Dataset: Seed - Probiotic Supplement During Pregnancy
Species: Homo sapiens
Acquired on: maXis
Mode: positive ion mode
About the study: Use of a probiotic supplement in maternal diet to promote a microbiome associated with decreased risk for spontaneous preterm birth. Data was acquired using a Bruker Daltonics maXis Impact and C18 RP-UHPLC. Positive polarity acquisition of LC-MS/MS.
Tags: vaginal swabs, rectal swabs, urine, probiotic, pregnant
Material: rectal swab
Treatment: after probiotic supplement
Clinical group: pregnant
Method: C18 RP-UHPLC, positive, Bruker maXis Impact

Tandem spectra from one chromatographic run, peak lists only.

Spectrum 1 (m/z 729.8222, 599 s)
ion at 725.836, 20
ion at 726.172, 100
ion at 726.506, 71
ion at 726.840, 45
ion at 727.171, 14
ion at 727.511, 6

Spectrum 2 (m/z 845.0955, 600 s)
ion at 337.113, 1
ion at 726.497, 1
ion at 842.636, 1
ion at 843.580, 12
ion at 845.091, 100

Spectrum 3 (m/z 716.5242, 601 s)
ion at 117.091, 34
ion at 380.250, 60
ion at 389.255, 57
ion at 409.271, 88
ion at 409.771, 40
ion at 438.291, 100
ion at 438.792, 45
ion at 447.296, 57
ion at 467.314, 100
ion at 467.815, 65
ion at 496.333, 91
ion at 496.835, 50
ion at 525.355, 67
ion at 554.376, 48

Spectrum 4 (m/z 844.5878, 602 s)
ion at 447.291, 1
ion at 844.589, 100

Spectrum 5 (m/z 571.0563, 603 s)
ion at 569.399, 4
ion at 569.479, 7
ion at 571.057, 100

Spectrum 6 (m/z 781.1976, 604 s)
ion at 223.063, 5
ion at 283.051, 2
ion at 299.066, 3
ion at 355.072, 7
ion at 356.072, 6
ion at 357.074, 5
ion at 358.071, 3
ion at 361.026, 4
ion at 431.090, 3
ion at 725.503, 13
ion at 725.836, 10
ion at 726.167, 7
ion at 726.509, 6
ion at 781.195, 100

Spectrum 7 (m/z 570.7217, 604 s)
ion at 117.959, 3
ion at 174.071, 5
ion at 191.028, 3
ion at 232.110, 3
ion at 247.051, 7
ion at 570.721, 100

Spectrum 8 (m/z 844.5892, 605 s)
ion at 843.582, 8
ion at 844.084, 8
ion at 844.589, 100
ion at 844.963, 1

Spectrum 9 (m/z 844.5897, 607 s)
ion at 843.585, 7
ion at 844.082, 7
ion at 844.402, 1
ion at 844.588, 100
ion at 844.814, 1
ion at 844.961, 1

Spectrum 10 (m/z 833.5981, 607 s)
ion at 115.073, 40
ion at 117.091, 84
ion at 157.103, 43
ion at 175.134, 69
ion at 331.212, 42
ion at 389.254, 68
ion at 447.296, 84
ion at 505.337, 76
ion at 563.380, 74
ion at 621.422, 100
ion at 679.468, 76
ion at 737.510, 52
ion at 795.553, 47
ion at 830.069, 48

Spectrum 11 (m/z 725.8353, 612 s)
ion at 87.045, 1
ion at 115.075, 1
ion at 117.090, 2
ion at 175.133, 2
ion at 232.117, 1
ion at 233.176, 1
ion at 389.247, 1
ion at 447.292, 1
ion at 467.318, 1
ion at 496.330, 1
ion at 503.321, 1
ion at 685.440, 1
ion at 723.588, 3
ion at 725.836, 100

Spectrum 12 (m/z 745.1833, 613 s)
ion at 115.073, 2
ion at 190.902, 1
ion at 261.138, 1
ion at 337.106, 3
ion at 725.503, 2
ion at 725.835, 4
ion at 726.170, 4
ion at 726.509, 1
ion at 742.517, 3
ion at 743.505, 2
ion at 743.561, 3
ion at 745.184, 100

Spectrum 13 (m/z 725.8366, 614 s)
ion at 87.045, 1
ion at 99.081, 2
ion at 108.086, 2
ion at 117.091, 2
ion at 157.123, 2
ion at 175.135, 3
ion at 186.124, 1
ion at 233.174, 2
ion at 447.294, 2
ion at 505.340, 1
ion at 563.391, 1
ion at 723.516, 1
ion at 723.585, 6
ion at 725.836, 100

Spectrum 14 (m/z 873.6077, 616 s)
ion at 117.091, 1
ion at 175.133, 1
ion at 190.905, 1
ion at 244.166, 1
ion at 337.108, 1
ion at 389.251, 1
ion at 447.292, 1
ion at 505.336, 1
ion at 563.381, 1
ion at 873.609, 100

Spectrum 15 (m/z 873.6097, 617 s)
ion at 175.132, 1
ion at 186.124, 1
ion at 190.903, 1
ion at 873.609, 100

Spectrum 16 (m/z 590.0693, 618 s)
ion at 64.980, 1
ion at 175.070, 2
ion at 204.096, 2
ion at 209.035, 1
ion at 249.057, 2
ion at 310.306, 1
ion at 590.069, 100

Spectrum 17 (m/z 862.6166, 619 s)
ion at 115.075, 45
ion at 117.091, 100
ion at 157.123, 49
ion at 175.133, 82
ion at 186.122, 64
ion at 389.251, 80
ion at 447.295, 96
ion at 505.337, 58
ion at 563.381, 76
ion at 621.421, 71
ion at 679.464, 90
ion at 680.469, 43
ion at 737.505, 81
ion at 795.549, 55

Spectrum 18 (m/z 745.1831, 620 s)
ion at 115.962, 1
ion at 175.136, 1
ion at 232.115, 1
ion at 247.050, 1
ion at 281.053, 1
ion at 389.250, 1
ion at 409.275, 1
ion at 496.838, 1
ion at 525.354, 1
ion at 725.498, 1
ion at 725.836, 1
ion at 737.519, 1
ion at 738.499, 1
ion at 745.183, 100

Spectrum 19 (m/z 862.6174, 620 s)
ion at 117.090, 100
ion at 175.133, 99
ion at 186.124, 53
ion at 233.175, 44
ion at 389.254, 86
ion at 447.292, 99
ion at 505.337, 77
ion at 563.381, 86
ion at 621.421, 82
ion at 679.465, 85
ion at 737.509, 49
ion at 795.545, 48
ion at 853.596, 45
ion at 859.088, 61

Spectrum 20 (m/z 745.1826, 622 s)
ion at 117.087, 1
ion at 186.126, 1
ion at 337.115, 1
ion at 365.147, 1
ion at 380.253, 1
ion at 438.285, 1
ion at 447.299, 1
ion at 554.369, 1
ion at 554.869, 1
ion at 725.503, 1
ion at 737.506, 1
ion at 741.592, 1
ion at 743.561, 1
ion at 745.183, 100

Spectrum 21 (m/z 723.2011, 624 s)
ion at 87.043, 22
ion at 99.078, 20
ion at 101.100, 12
ion at 108.085, 23
ion at 115.076, 43
ion at 117.091, 100
ion at 142.938, 38
ion at 157.122, 30
ion at 175.132, 76
ion at 176.138, 11
ion at 233.175, 37
ion at 291.214, 15
ion at 685.456, 12
ion at 721.565, 20

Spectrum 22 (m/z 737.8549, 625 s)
ion at 117.091, 46
ion at 371.242, 39
ion at 380.247, 65
ion at 389.252, 41
ion at 409.268, 90
ion at 438.290, 99
ion at 438.793, 46
ion at 447.297, 64
ion at 467.311, 100
ion at 467.815, 40
ion at 496.333, 82
ion at 525.353, 55
ion at 554.373, 39
ion at 583.397, 50

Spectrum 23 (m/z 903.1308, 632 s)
ion at 69.044, 1
ion at 117.090, 1
ion at 117.960, 1
ion at 331.227, 1
ion at 365.135, 1
ion at 621.427, 1
ion at 738.518, 1
ion at 745.172, 1
ion at 745.525, 1
ion at 900.653, 1
ion at 901.621, 6
ion at 903.132, 100

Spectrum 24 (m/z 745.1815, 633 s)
ion at 117.090, 1
ion at 233.175, 1
ion at 438.290, 1
ion at 447.289, 1
ion at 525.351, 1
ion at 737.506, 1
ion at 745.182, 100

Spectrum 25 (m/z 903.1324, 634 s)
ion at 115.075, 1
ion at 117.962, 1
ion at 389.253, 1
ion at 744.836, 1
ion at 745.191, 1
ion at 901.614, 4
ion at 903.131, 100

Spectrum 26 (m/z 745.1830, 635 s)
ion at 117.090, 1
ion at 175.136, 1
ion at 380.246, 1
ion at 389.254, 1
ion at 438.289, 1
ion at 447.297, 1
ion at 467.309, 1
ion at 467.807, 1
ion at 525.365, 1
ion at 525.858, 1
ion at 621.422, 1
ion at 679.461, 1
ion at 737.508, 1
ion at 745.182, 100

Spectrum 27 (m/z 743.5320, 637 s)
ion at 117.091, 87
ion at 174.070, 64
ion at 175.131, 57
ion at 186.124, 75
ion at 232.113, 88
ion at 380.248, 75
ion at 409.267, 63
ion at 438.292, 61
ion at 438.789, 100
ion at 447.302, 57
ion at 496.335, 82
ion at 525.352, 67
ion at 679.458, 60
ion at 737.514, 70

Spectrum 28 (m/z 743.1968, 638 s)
ion at 87.043, 46
ion at 99.080, 38
ion at 117.090, 100
ion at 175.132, 49
ion at 203.093, 51
ion at 232.114, 78
ion at 262.134, 39
ion at 337.103, 42
ion at 380.247, 46
ion at 409.268, 70
ion at 447.297, 46
ion at 467.313, 39
ion at 496.336, 74
ion at 621.421, 51

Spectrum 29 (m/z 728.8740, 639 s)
ion at 87.045, 33
ion at 108.086, 94
ion at 115.075, 39
ion at 117.092, 100
ion at 137.106, 62
ion at 157.122, 45
ion at 166.126, 39
ion at 175.133, 60
ion at 233.176, 47
ion at 389.255, 39
ion at 447.296, 40
ion at 505.339, 37
ion at 563.380, 33
ion at 679.464, 32

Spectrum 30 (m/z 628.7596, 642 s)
ion at 117.959, 3
ion at 175.133, 4
ion at 190.902, 4
ion at 203.089, 4
ion at 223.062, 6
ion at 299.063, 6
ion at 317.175, 25
ion at 318.173, 4
ion at 355.073, 10
ion at 357.074, 3
ion at 625.402, 3
ion at 628.763, 100

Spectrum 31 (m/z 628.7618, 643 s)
ion at 117.963, 2
ion at 155.053, 2
ion at 175.069, 3
ion at 223.066, 3
ion at 299.063, 2
ion at 317.176, 5
ion at 355.072, 5
ion at 429.089, 3
ion at 625.040, 3
ion at 625.325, 2
ion at 626.309, 2
ion at 628.762, 100

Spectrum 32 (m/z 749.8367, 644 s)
ion at 117.091, 11
ion at 157.123, 10
ion at 166.128, 9
ion at 307.108, 7
ion at 447.295, 12
ion at 505.336, 14
ion at 621.430, 7
ion at 737.508, 15
ion at 745.516, 9
ion at 745.847, 27
ion at 746.186, 100
ion at 746.521, 54
ion at 746.848, 14
ion at 749.835, 10

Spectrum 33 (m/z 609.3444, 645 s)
ion at 87.044, 5
ion at 99.080, 10
ion at 108.084, 8
ion at 115.078, 4
ion at 115.962, 5
ion at 117.091, 17
ion at 157.121, 6
ion at 175.135, 6
ion at 355.069, 8
ion at 357.071, 4
ion at 389.251, 4
ion at 563.381, 4
ion at 607.325, 30
ion at 609.344, 100

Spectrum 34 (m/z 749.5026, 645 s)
ion at 99.079, 8
ion at 117.091, 4
ion at 157.123, 4
ion at 175.132, 7
ion at 365.140, 4
ion at 621.416, 4
ion at 679.461, 8
ion at 737.500, 7
ion at 745.185, 7
ion at 745.518, 30
ion at 745.851, 100
ion at 746.184, 68
ion at 746.518, 30
ion at 746.852, 5

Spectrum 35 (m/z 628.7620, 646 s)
ion at 115.963, 2
ion at 174.077, 1
ion at 203.092, 1
ion at 247.049, 2
ion at 249.064, 2
ion at 250.861, 1
ion at 261.134, 1
ion at 355.071, 2
ion at 357.075, 1
ion at 389.245, 1
ion at 505.335, 1
ion at 621.419, 2
ion at 625.390, 1
ion at 628.761, 100

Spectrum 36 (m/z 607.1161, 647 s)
ion at 99.079, 59
ion at 115.078, 53
ion at 115.964, 28
ion at 117.091, 100
ion at 117.959, 29
ion at 157.124, 58
ion at 175.133, 49
ion at 605.424, 52

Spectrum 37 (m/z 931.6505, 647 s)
ion at 115.964, 1
ion at 117.961, 1
ion at 447.295, 1
ion at 931.651, 100

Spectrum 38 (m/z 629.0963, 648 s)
ion at 115.965, 1
ion at 117.090, 1
ion at 157.123, 1
ion at 175.128, 1
ion at 223.065, 1
ion at 249.063, 2
ion at 289.092, 1
ion at 342.218, 1
ion at 389.252, 1
ion at 438.289, 1
ion at 447.293, 1
ion at 621.428, 1
ion at 626.046, 1
ion at 629.098, 100

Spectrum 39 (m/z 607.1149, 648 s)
ion at 79.065, 32
ion at 87.045, 45
ion at 99.080, 100
ion at 100.081, 24
ion at 115.075, 24
ion at 115.964, 76
ion at 117.089, 94
ion at 175.133, 92
ion at 233.173, 42

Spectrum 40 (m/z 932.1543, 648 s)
ion at 117.962, 1
ion at 563.376, 2
ion at 930.641, 4
ion at 932.150, 100

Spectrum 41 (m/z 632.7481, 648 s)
ion at 117.958, 3
ion at 232.110, 4
ion at 247.046, 4
ion at 249.063, 6
ion at 305.090, 4
ion at 365.145, 4
ion at 481.234, 3
ion at 563.380, 6
ion at 628.757, 4
ion at 629.098, 37
ion at 629.429, 100
ion at 629.763, 72
ion at 630.101, 21
ion at 630.429, 6

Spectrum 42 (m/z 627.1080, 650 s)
ion at 155.079, 4
ion at 174.073, 4
ion at 203.091, 3
ion at 223.064, 4
ion at 232.113, 3
ion at 261.133, 3
ion at 355.069, 4
ion at 393.977, 3
ion at 477.997, 4
ion at 479.996, 3
ion at 542.013, 10
ion at 623.040, 7
ion at 624.036, 100
ion at 625.041, 15

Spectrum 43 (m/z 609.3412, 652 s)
ion at 87.044, 10
ion at 97.068, 3
ion at 99.079, 6
ion at 108.086, 3
ion at 115.076, 6
ion at 115.966, 4
ion at 117.090, 9
ion at 117.960, 3
ion at 175.133, 15
ion at 291.215, 4
ion at 355.071, 5
ion at 389.246, 5
ion at 607.329, 29
ion at 609.342, 100

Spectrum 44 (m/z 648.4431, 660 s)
ion at 115.963, 2
ion at 117.963, 2
ion at 119.956, 2
ion at 174.070, 2
ion at 175.133, 2
ion at 177.124, 1
ion at 261.126, 1
ion at 337.106, 20
ion at 338.108, 4
ion at 342.218, 1
ion at 438.290, 2
ion at 505.333, 1
ion at 622.424, 1
ion at 648.444, 100

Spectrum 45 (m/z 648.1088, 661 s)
ion at 99.079, 1
ion at 115.963, 2
ion at 174.073, 1
ion at 177.131, 2
ion at 186.121, 1
ion at 203.094, 1
ion at 337.104, 10
ion at 338.111, 2
ion at 365.145, 1
ion at 380.747, 1
ion at 447.299, 1
ion at 505.337, 1
ion at 622.426, 2
ion at 648.110, 100

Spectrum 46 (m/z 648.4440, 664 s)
ion at 99.081, 1
ion at 115.962, 2
ion at 117.092, 1
ion at 117.959, 1
ion at 232.115, 1
ion at 233.176, 1
ion at 247.048, 1
ion at 337.105, 7
ion at 389.249, 1
ion at 447.300, 1
ion at 505.339, 1
ion at 539.286, 1
ion at 563.386, 1
ion at 648.444, 100

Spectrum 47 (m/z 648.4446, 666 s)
ion at 117.961, 1
ion at 157.120, 1
ion at 249.060, 1
ion at 337.106, 4
ion at 338.107, 1
ion at 351.225, 1
ion at 389.252, 1
ion at 438.291, 1
ion at 447.294, 1
ion at 467.308, 1
ion at 505.339, 1
ion at 563.378, 1
ion at 621.416, 1
ion at 648.444, 100

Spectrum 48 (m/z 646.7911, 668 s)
ion at 115.965, 43
ion at 117.089, 43
ion at 174.074, 49
ion at 175.132, 37
ion at 232.116, 39
ion at 337.106, 100
ion at 380.247, 41
ion at 389.255, 33
ion at 438.289, 39
ion at 447.289, 34
ion at 467.317, 45
ion at 496.337, 38
ion at 505.340, 52
ion at 621.418, 49

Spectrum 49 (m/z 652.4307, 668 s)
ion at 115.963, 4
ion at 203.091, 4
ion at 249.064, 4
ion at 289.095, 4
ion at 337.106, 42
ion at 338.109, 10
ion at 563.374, 5
ion at 621.422, 7
ion at 622.419, 4
ion at 648.437, 10
ion at 648.779, 61
ion at 649.113, 100
ion at 649.449, 52
ion at 649.785, 17

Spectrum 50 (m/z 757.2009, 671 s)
ion at 117.090, 38
ion at 175.133, 37
ion at 351.227, 38
ion at 380.246, 56
ion at 409.271, 100
ion at 438.291, 96
ion at 438.794, 43
ion at 467.309, 82
ion at 467.812, 50
ion at 496.329, 72
ion at 496.830, 37
ion at 525.353, 52
ion at 525.854, 35
ion at 554.374, 51

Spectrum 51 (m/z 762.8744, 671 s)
ion at 313.199, 50
ion at 438.290, 78
ion at 438.790, 52
ion at 447.298, 52
ion at 467.303, 77
ion at 496.325, 77
ion at 505.333, 55
ion at 525.352, 100
ion at 525.858, 41
ion at 554.373, 41
ion at 583.388, 50
ion at 621.422, 50
ion at 737.511, 57
ion at 760.513, 49

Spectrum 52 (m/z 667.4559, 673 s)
ion at 157.105, 3
ion at 447.291, 2
ion at 648.789, 2
ion at 667.455, 100

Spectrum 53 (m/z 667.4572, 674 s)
ion at 115.964, 3
ion at 117.960, 2
ion at 438.287, 2
ion at 604.641, 1
ion at 665.956, 2
ion at 667.457, 100

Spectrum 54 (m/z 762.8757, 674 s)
ion at 380.244, 73
ion at 409.269, 77
ion at 438.290, 100
ion at 438.786, 50
ion at 447.299, 52
ion at 467.307, 81
ion at 467.813, 53
ion at 496.334, 92
ion at 496.831, 66
ion at 525.345, 54
ion at 554.370, 64
ion at 554.875, 59
ion at 583.897, 51
ion at 737.501, 47

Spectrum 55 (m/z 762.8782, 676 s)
ion at 389.252, 79
ion at 409.268, 85
ion at 409.771, 66
ion at 438.284, 80
ion at 467.307, 84
ion at 467.814, 68
ion at 496.331, 100
ion at 496.832, 67
ion at 525.355, 89
ion at 525.854, 60
ion at 554.370, 61
ion at 679.466, 53
ion at 680.469, 51
ion at 737.503, 70

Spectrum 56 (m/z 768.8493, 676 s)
ion at 764.530, 4
ion at 764.864, 19
ion at 765.199, 100
ion at 765.532, 47
ion at 765.867, 22
ion at 766.201, 6
ion at 768.855, 3

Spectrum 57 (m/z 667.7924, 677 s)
ion at 337.109, 1
ion at 409.271, 1
ion at 438.795, 1
ion at 447.290, 1
ion at 505.346, 1
ion at 621.425, 1
ion at 664.481, 1
ion at 665.964, 1
ion at 666.211, 2
ion at 667.792, 100

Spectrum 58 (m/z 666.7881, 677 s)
ion at 115.963, 6
ion at 117.960, 5
ion at 175.132, 4
ion at 438.296, 6
ion at 438.798, 4
ion at 467.307, 4
ion at 467.815, 4
ion at 609.344, 7
ion at 648.119, 6
ion at 663.350, 5
ion at 663.465, 5
ion at 664.462, 5
ion at 666.789, 100

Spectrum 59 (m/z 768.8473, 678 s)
ion at 764.532, 5
ion at 764.862, 19
ion at 765.199, 100
ion at 765.532, 47
ion at 765.868, 24
ion at 766.204, 6
ion at 768.856, 3

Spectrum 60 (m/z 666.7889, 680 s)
ion at 115.961, 8
ion at 117.091, 8
ion at 380.249, 11
ion at 409.265, 9
ion at 447.294, 12
ion at 467.312, 8
ion at 496.336, 7
ion at 526.353, 8
ion at 554.376, 7
ion at 563.388, 7
ion at 621.419, 8
ion at 662.557, 6
ion at 664.481, 10
ion at 666.784, 100

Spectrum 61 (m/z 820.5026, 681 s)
ion at 667.451, 5
ion at 667.792, 4
ion at 668.120, 4
ion at 668.455, 4
ion at 763.835, 3
ion at 764.115, 4
ion at 764.195, 87
ion at 764.449, 4
ion at 764.531, 100
ion at 764.864, 84
ion at 765.198, 39
ion at 765.539, 11

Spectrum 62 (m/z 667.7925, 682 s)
ion at 438.288, 1
ion at 665.955, 1
ion at 666.209, 1
ion at 667.793, 100

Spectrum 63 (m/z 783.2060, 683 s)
ion at 107.969, 4
ion at 337.105, 6
ion at 559.521, 4
ion at 667.454, 5
ion at 667.792, 9
ion at 668.127, 6
ion at 764.196, 69
ion at 764.527, 82
ion at 764.867, 57
ion at 765.202, 30
ion at 765.529, 11
ion at 765.861, 4
ion at 781.179, 8
ion at 783.202, 100

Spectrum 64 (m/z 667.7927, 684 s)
ion at 665.960, 1
ion at 667.792, 100

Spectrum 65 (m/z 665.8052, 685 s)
ion at 115.964, 55
ion at 313.199, 51
ion at 380.245, 47
ion at 389.251, 49
ion at 409.266, 57
ion at 438.789, 82
ion at 447.297, 100
ion at 467.305, 57
ion at 496.339, 75
ion at 563.377, 55
ion at 612.414, 62
ion at 621.417, 79
ion at 622.425, 47
ion at 663.469, 80

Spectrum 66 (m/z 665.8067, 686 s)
ion at 383.147, 10
ion at 439.208, 31
ion at 447.291, 15
ion at 467.309, 13
ion at 467.810, 10
ion at 495.270, 100
ion at 496.273, 22
ion at 505.344, 11
ion at 551.331, 68
ion at 552.338, 26
ion at 563.381, 14
ion at 607.395, 36
ion at 621.418, 10
ion at 663.461, 25

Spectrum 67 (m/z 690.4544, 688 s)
ion at 667.457, 32
ion at 667.794, 43
ion at 668.129, 30
ion at 668.465, 17
ion at 668.791, 6
ion at 686.447, 10
ion at 686.802, 9
ion at 687.139, 24
ion at 687.447, 100
ion at 687.810, 8
ion at 688.136, 5
ion at 688.453, 16

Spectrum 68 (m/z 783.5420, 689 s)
ion at 132.988, 2
ion at 226.949, 2
ion at 233.076, 2
ion at 667.456, 3
ion at 667.788, 5
ion at 764.195, 40
ion at 764.532, 49
ion at 764.867, 27
ion at 765.200, 14
ion at 765.544, 4
ion at 765.859, 2
ion at 781.190, 5
ion at 783.542, 100

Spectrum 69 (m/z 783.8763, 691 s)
ion at 90.977, 2
ion at 667.459, 2
ion at 679.462, 2
ion at 764.198, 38
ion at 764.533, 43
ion at 764.769, 1
ion at 764.865, 23
ion at 765.199, 8
ion at 765.539, 4
ion at 765.860, 2
ion at 781.201, 2
ion at 781.548, 2
ion at 782.202, 3
ion at 783.878, 100

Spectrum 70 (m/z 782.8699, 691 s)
ion at 226.952, 6
ion at 667.795, 8
ion at 764.193, 79
ion at 764.532, 73
ion at 764.863, 34
ion at 765.207, 20
ion at 779.527, 6
ion at 780.218, 5
ion at 782.868, 100

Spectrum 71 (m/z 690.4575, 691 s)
ion at 107.965, 4
ion at 667.456, 31
ion at 667.793, 47
ion at 668.123, 25
ion at 668.458, 14
ion at 668.799, 6
ion at 686.472, 5
ion at 686.808, 37
ion at 687.137, 100
ion at 687.473, 80
ion at 687.576, 4
ion at 687.807, 40
ion at 688.141, 18
ion at 688.463, 8

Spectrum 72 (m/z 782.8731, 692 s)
ion at 216.925, 5
ion at 226.955, 7
ion at 445.276, 3
ion at 525.350, 5
ion at 668.467, 4
ion at 679.464, 3
ion at 764.195, 51
ion at 764.529, 83
ion at 764.869, 31
ion at 765.202, 25
ion at 765.534, 9
ion at 780.844, 4
ion at 781.191, 9
ion at 782.874, 100

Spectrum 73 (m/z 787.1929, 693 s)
ion at 764.197, 28
ion at 764.532, 41
ion at 764.864, 30
ion at 765.195, 12
ion at 765.538, 7
ion at 783.213, 3
ion at 783.545, 74
ion at 783.877, 100
ion at 784.211, 73
ion at 784.547, 38
ion at 784.883, 14
ion at 785.215, 7

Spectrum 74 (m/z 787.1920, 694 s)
ion at 764.197, 16
ion at 764.530, 26
ion at 764.867, 17
ion at 765.200, 10
ion at 765.532, 4
ion at 783.544, 69
ion at 783.877, 100
ion at 784.213, 73
ion at 784.544, 42
ion at 784.879, 14
ion at 785.214, 6
ion at 785.553, 4

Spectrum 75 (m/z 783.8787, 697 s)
ion at 129.988, 1
ion at 158.966, 1
ion at 431.970, 1
ion at 438.799, 1
ion at 641.932, 1
ion at 687.146, 1
ion at 764.196, 9
ion at 764.528, 9
ion at 764.862, 7
ion at 764.952, 1
ion at 765.193, 3
ion at 781.184, 1
ion at 782.202, 1
ion at 783.877, 100

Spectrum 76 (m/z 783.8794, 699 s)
ion at 216.921, 2
ion at 226.954, 1
ion at 467.318, 1
ion at 686.802, 1
ion at 687.144, 1
ion at 764.198, 5
ion at 764.529, 6
ion at 764.867, 3
ion at 765.197, 1
ion at 765.522, 1
ion at 765.870, 1
ion at 781.197, 1
ion at 782.196, 1
ion at 783.878, 100

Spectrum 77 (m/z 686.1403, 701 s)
ion at 117.090, 11
ion at 226.953, 8
ion at 313.203, 8
ion at 371.233, 10
ion at 380.247, 9
ion at 409.266, 15
ion at 447.295, 12
ion at 467.811, 8
ion at 545.375, 12
ion at 583.394, 8
ion at 676.921, 10
ion at 679.460, 8
ion at 684.320, 9
ion at 686.134, 100

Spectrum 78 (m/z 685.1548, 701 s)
ion at 226.953, 93
ion at 380.247, 47
ion at 380.748, 51
ion at 409.763, 48
ion at 438.283, 82
ion at 447.291, 100
ion at 467.311, 70
ion at 496.329, 49
ion at 563.383, 47
ion at 612.923, 59
ion at 670.956, 55
ion at 679.472, 56
ion at 681.807, 47
ion at 683.446, 78

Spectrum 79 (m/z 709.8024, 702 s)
ion at 129.987, 6
ion at 226.954, 6
ion at 365.139, 8
ion at 686.144, 3
ion at 686.804, 77
ion at 687.139, 100
ion at 687.474, 61
ion at 687.809, 24
ion at 688.140, 10
ion at 688.485, 5
ion at 706.171, 4
ion at 707.159, 11
ion at 707.497, 10
ion at 708.173, 6

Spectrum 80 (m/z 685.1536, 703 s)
ion at 216.920, 100
ion at 226.951, 85
ion at 243.942, 69
ion at 331.214, 60
ion at 389.249, 58
ion at 409.275, 53
ion at 467.313, 69
ion at 496.839, 91
ion at 505.340, 95
ion at 583.394, 58
ion at 621.418, 64
ion at 642.101, 55
ion at 679.459, 60
ion at 681.959, 55

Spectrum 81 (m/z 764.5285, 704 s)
ion at 226.954, 2
ion at 265.960, 1
ion at 467.306, 1
ion at 563.382, 1
ion at 686.807, 1
ion at 687.140, 1
ion at 761.557, 1
ion at 764.529, 100

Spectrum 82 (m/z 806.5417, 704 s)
ion at 226.949, 9
ion at 686.802, 8
ion at 687.476, 7
ion at 687.804, 8
ion at 764.190, 5
ion at 764.527, 9
ion at 783.541, 81
ion at 783.877, 100
ion at 784.213, 68
ion at 784.544, 35
ion at 784.880, 11
ion at 785.212, 6
ion at 802.889, 6
ion at 803.543, 6

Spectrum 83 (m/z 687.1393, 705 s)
ion at 685.443, 1
ion at 687.139, 100

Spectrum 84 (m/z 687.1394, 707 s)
ion at 686.442, 1
ion at 686.804, 89
ion at 686.967, 1
ion at 687.139, 100
ion at 687.474, 64

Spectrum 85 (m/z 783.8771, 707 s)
ion at 467.316, 1
ion at 496.327, 1
ion at 686.805, 1
ion at 687.139, 1
ion at 764.190, 2
ion at 764.533, 1
ion at 764.865, 1
ion at 781.191, 1
ion at 782.194, 1
ion at 783.877, 100

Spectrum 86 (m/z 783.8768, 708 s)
ion at 687.133, 1
ion at 764.191, 1
ion at 764.529, 1
ion at 783.877, 100

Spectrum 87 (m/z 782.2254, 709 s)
ion at 129.988, 47
ion at 158.964, 57
ion at 216.921, 55
ion at 226.952, 72
ion at 389.264, 39
ion at 409.775, 43
ion at 438.291, 38
ion at 496.336, 38
ion at 525.351, 46
ion at 686.802, 91
ion at 687.133, 46
ion at 764.198, 100
ion at 764.541, 41
ion at 764.874, 49

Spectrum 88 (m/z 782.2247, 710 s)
ion at 99.080, 55
ion at 216.924, 73
ion at 226.953, 86
ion at 228.817, 44
ion at 437.284, 50
ion at 438.291, 57
ion at 467.312, 85
ion at 496.322, 44
ion at 583.401, 52
ion at 687.146, 45
ion at 764.198, 100
ion at 764.523, 76
ion at 764.866, 56
ion at 778.533, 56

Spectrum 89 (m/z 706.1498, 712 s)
ion at 90.976, 3
ion at 132.985, 3
ion at 158.964, 5
ion at 206.894, 3
ion at 216.923, 3
ion at 218.917, 3
ion at 226.952, 7
ion at 365.140, 8
ion at 686.806, 39
ion at 687.137, 46
ion at 687.472, 17
ion at 687.811, 10
ion at 688.154, 4
ion at 706.152, 100

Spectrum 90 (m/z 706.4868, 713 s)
ion at 90.978, 4
ion at 158.963, 4
ion at 200.949, 2
ion at 216.923, 3
ion at 226.951, 5
ion at 265.963, 2
ion at 337.103, 2
ion at 365.136, 5
ion at 686.806, 24
ion at 687.138, 27
ion at 687.472, 14
ion at 687.809, 8
ion at 706.484, 100

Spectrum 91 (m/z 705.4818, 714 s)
ion at 216.920, 7
ion at 226.951, 9
ion at 265.964, 6
ion at 355.072, 4
ion at 356.075, 5
ion at 365.134, 20
ion at 372.965, 3
ion at 686.802, 41
ion at 687.139, 51
ion at 687.472, 30
ion at 687.810, 13
ion at 705.479, 100
